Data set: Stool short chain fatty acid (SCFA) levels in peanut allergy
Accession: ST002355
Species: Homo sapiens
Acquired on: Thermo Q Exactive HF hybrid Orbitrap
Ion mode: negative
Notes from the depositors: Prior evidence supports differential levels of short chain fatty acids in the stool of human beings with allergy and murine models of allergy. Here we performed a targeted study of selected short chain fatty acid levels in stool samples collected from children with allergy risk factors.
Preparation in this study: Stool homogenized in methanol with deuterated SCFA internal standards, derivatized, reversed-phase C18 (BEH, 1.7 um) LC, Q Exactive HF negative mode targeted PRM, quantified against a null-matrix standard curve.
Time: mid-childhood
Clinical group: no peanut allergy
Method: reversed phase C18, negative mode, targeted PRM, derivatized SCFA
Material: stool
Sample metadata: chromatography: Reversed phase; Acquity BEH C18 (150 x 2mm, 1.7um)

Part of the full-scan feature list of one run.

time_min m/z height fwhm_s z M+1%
10.46 221.0811 1.7e4 4 - -
10.46 174.9140 1.4e4 8 - -
10.46 235.8613 7.3e3 16 - -
10.46 265.9100 6.2e3 4 - -
10.47 329.0883 9.5e3 3 - -
10.48 320.8703 7.0e3 11 - -
10.48 382.8607 6.8e3 39 - -
10.48 392.8691 6.2e3 9 - -
10.48 299.1281 1.4e4 4 - -
10.48 315.8326 6.7e3 22 - -
10.48 292.9864 6.5e3 11 - -
10.49 287.2223 1.2e4 4 - -
10.49 461.1222 1.1e4 7 - -
10.49 394.1379 1.0e4 5 - -
10.49 283.1182 7.0e3 6 - -
10.49 437.1245 6.4e3 2 - -
10.49 394.8910 6.6e3 24 - -
10.50 299.1593 1.7e4 6 - -
10.50 349.1650 9.3e3 2 - -
10.50 323.1495 8.0e3 5 - -
10.50 186.1124 7.3e3 12 - -
10.50 360.8572 7.2e3 19 - -
10.50 359.1705 2.1e4 4 - -
10.50 305.9170 6.9e3 16 - -
10.51 383.1060 7.8e3 7 - -
10.51 288.9139 6.4e3 6 - -
10.51 215.0089 1.4e4 3 - -
10.51 267.1055 1.2e4 12 - -
10.52 453.0650 7.8e3 3 - -
10.52 455.1053 8.3e3 3 - -
10.52 407.1867 7.5e3 16 - -
10.52 263.8888 6.9e3 5 - -
10.52 245.1023 6.2e3 3 - -
10.53 325.0817 1.0e4 1 - -
10.53 400.9086 9.6e3 13 - -
10.53 413.0726 8.7e3 4 - -
10.53 441.0902 7.8e3 2 - -
10.53 343.1850 7.3e3 4 - -
10.53 257.1752 7.3e3 10 - -
10.53 443.1050 2.5e4 3 - -
